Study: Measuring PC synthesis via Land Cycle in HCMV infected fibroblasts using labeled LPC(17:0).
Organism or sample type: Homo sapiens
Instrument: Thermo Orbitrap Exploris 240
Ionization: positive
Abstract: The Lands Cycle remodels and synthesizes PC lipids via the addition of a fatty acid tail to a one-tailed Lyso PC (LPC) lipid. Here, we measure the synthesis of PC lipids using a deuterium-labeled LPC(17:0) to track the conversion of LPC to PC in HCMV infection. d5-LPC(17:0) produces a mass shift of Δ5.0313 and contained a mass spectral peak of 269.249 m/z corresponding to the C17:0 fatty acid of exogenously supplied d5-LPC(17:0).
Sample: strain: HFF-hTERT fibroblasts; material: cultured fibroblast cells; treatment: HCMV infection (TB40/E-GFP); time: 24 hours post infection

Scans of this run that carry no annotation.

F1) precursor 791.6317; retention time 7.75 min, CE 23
{184.0732, 999}
{606.5534, 55}
{791.6321, 218}

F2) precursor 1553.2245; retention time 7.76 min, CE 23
{184.0733, 999}
{774.6004, 540}
{775.6044, 50}
{779.6318, 541}
{780.6356, 44}
{1553.2252, 498}

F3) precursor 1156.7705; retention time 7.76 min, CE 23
{184.0733, 6}
{994.7185, 7}
{1156.7688, 999}

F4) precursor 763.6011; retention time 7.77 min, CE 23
{184.0732, 999}
{185.0768, 172}
{186.0776, 68}
{378.2770, 42}
{387.2894, 154}
{622.5812, 55}
{763.6017, 271}

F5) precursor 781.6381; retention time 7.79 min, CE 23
{146.9818, 43}
{184.0732, 999}
{185.0769, 222}
{186.0777, 151}
{187.0811, 42}
{600.5042, 87}
{642.5532, 306}
{724.4941, 165}

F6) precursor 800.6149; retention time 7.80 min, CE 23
{184.0732, 999}
{742.5408, 49}
{800.6141, 264}

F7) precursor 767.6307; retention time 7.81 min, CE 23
{184.0732, 999}
{185.0769, 45}
{626.5587, 58}
{767.6320, 411}

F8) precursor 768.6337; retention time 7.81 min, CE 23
{184.0732, 999}
{185.0769, 92}
{627.5299, 59}
{709.5168, 57}

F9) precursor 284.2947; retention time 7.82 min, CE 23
{284.2946, 999}

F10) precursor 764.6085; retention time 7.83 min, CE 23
{184.0732, 999}
{185.0768, 99}
{378.2768, 69}
{387.2893, 317}
{500.3944, 47}

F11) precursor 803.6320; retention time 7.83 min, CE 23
{184.0732, 999}
{185.0769, 49}

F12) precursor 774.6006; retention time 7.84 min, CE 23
{184.0731, 999}
{774.6005, 255}

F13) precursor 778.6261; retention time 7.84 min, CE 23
{184.0731, 999}
{778.6236, 97}

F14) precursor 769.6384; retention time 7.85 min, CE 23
{184.0731, 999}
{185.0768, 189}
{186.0774, 64}
{629.5496, 172}
{710.5182, 85}
{769.6489, 291}

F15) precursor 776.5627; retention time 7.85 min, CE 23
{184.0732, 999}
{185.0769, 199}
{186.0777, 61}
{385.2738, 154}
{392.2923, 42}

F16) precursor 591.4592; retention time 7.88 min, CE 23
{591.4589, 999}
{591.5276, 39}

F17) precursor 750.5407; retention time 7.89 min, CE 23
{164.0083, 224}
{184.0732, 999}
{185.0769, 180}
{186.0777, 85}
{587.5391, 71}
{609.5173, 49}
{707.4979, 569}
{750.5322, 654}

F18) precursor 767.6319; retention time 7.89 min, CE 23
{184.0733, 777}
{185.0769, 55}
{341.3051, 144}
{629.5499, 999}
{630.5532, 52}

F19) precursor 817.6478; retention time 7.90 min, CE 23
{184.0731, 999}
{758.5140, 42}
{817.6512, 236}

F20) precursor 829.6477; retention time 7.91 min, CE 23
{184.0731, 999}
{829.6461, 268}

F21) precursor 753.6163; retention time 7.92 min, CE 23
{184.0732, 999}
{203.1795, 50}
{361.2737, 439}
{362.2770, 471}
{392.2923, 188}
{393.2959, 161}
{753.6166, 240}

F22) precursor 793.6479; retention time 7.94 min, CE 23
{184.0732, 999}
{652.5354, 62}
{750.5120, 46}
{793.6466, 246}

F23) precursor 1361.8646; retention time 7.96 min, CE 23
{996.7300, 5}
{1361.8630, 999}

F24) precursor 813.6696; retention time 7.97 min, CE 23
{184.0732, 999}
{185.0769, 145}

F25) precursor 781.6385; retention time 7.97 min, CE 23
{184.0732, 999}
{185.0768, 219}
{186.0775, 87}
{781.6381, 343}

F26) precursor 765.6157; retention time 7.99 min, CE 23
{184.0732, 999}
{185.0769, 55}
{765.6149, 241}

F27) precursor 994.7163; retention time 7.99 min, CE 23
{994.7158, 999}

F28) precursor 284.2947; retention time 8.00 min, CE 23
{284.2946, 999}

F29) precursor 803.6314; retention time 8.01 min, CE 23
{184.0732, 999}
{185.0771, 45}
{803.6296, 303}

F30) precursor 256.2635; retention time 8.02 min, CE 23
{256.2634, 999}

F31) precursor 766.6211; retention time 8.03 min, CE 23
{184.0732, 999}
{185.0770, 53}
{378.2771, 43}
{389.3051, 169}
{766.6255, 141}

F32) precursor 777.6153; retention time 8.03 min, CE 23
{184.0732, 999}
{185.0770, 118}
{186.0776, 51}
{387.2892, 70}
{592.5374, 51}
{636.5966, 44}
{777.6181, 228}

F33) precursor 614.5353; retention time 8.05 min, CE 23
{98.9240, 96}
{122.8812, 110}
{133.0860, 139}
{153.1427, 105}
{203.0051, 108}
{208.9524, 96}
{225.1988, 113}
{266.2486, 225}
{288.7647, 104}
{327.0021, 123}
{357.0681, 150}
{369.3023, 142}
{397.3295, 483}
{425.3620, 999}
{453.3941, 836}
{489.0074, 104}

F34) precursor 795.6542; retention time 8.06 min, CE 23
{184.0732, 999}
{185.0768, 44}
{613.5153, 61}
{655.5652, 154}
{737.5042, 108}

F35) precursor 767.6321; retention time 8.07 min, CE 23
{184.0731, 999}
{767.6315, 260}

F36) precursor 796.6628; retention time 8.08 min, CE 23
{184.0731, 999}
{185.0768, 47}
{613.5156, 51}
{655.5646, 103}
{737.5024, 82}

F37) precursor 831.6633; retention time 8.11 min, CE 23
{184.0732, 999}
{831.6638, 245}

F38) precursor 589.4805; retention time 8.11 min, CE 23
{589.4796, 999}

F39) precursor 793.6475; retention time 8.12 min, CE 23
{184.0731, 999}
{793.6474, 243}

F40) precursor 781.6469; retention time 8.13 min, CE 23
{184.0732, 999}
{185.0770, 53}
{781.6496, 266}

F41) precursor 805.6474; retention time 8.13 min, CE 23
{184.0732, 999}
{805.6450, 271}

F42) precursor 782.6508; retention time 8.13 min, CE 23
{164.0082, 67}
{184.0732, 999}
{185.0768, 131}
{599.5002, 60}
{641.5463, 46}
{723.4840, 82}
{739.5245, 69}
{782.6503, 214}

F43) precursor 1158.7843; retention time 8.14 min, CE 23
{1158.7839, 999}

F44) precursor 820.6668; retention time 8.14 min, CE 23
{184.0732, 999}
{185.0769, 88}
{762.5776, 53}
{820.6736, 192}

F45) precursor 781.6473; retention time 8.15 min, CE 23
{146.9817, 45}
{184.0732, 999}
{601.5157, 84}
{643.5653, 346}
{725.5065, 179}

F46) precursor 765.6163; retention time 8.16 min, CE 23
{102.1277, 240}
{184.0732, 999}
{624.5966, 87}
{664.4571, 57}
{765.6196, 216}

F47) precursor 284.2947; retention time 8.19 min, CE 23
{284.2946, 999}

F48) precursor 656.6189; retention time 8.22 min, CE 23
{78.1101, 451}
{102.1274, 999}
{165.9753, 408}
{197.2213, 438}
{401.8595, 410}
{638.6302, 619}

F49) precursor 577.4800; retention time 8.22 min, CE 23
{577.4792, 999}

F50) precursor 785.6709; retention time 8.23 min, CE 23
{184.0732, 999}
{185.0770, 40}
{264.2683, 126}
{265.2722, 86}
{587.5952, 72}
{605.6054, 155}
{645.5806, 73}
{726.5112, 59}
{767.6584, 161}

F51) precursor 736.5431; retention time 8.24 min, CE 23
{184.0734, 922}
{185.0769, 204}
{186.0778, 47}
{551.3292, 173}
{607.3904, 793}
{663.4527, 999}
{664.4543, 61}
{736.5451, 80}

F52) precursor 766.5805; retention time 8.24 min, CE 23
{102.1277, 71}
{184.0732, 999}
{264.2686, 179}
{265.2719, 96}
{587.5948, 79}
{605.6059, 45}

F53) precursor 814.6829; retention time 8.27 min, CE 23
{184.0731, 999}
{185.0769, 41}

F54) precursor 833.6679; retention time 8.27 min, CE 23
{184.0732, 46}
{185.0768, 5}
{355.0696, 7}
{356.0714, 5}
{774.5771, 14}
{833.6659, 999}

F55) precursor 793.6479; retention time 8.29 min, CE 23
{184.0732, 999}
{264.2685, 393}
{265.2719, 204}
{613.6106, 194}
{615.6258, 59}
{631.6211, 93}

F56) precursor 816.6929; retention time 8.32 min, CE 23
{184.0732, 999}
{185.0769, 266}
{186.0776, 152}
{631.5644, 48}

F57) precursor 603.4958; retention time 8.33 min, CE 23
{603.4945, 999}

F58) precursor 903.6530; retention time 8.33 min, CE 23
{652.5994, 61}
{776.5925, 494}
{835.6663, 999}
{836.6793, 67}

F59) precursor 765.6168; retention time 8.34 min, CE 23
{102.1276, 97}
{184.0732, 999}
{765.6179, 242}

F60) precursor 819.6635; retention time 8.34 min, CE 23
{184.0732, 999}
{634.5834, 71}
{760.5297, 46}
{819.6629, 270}
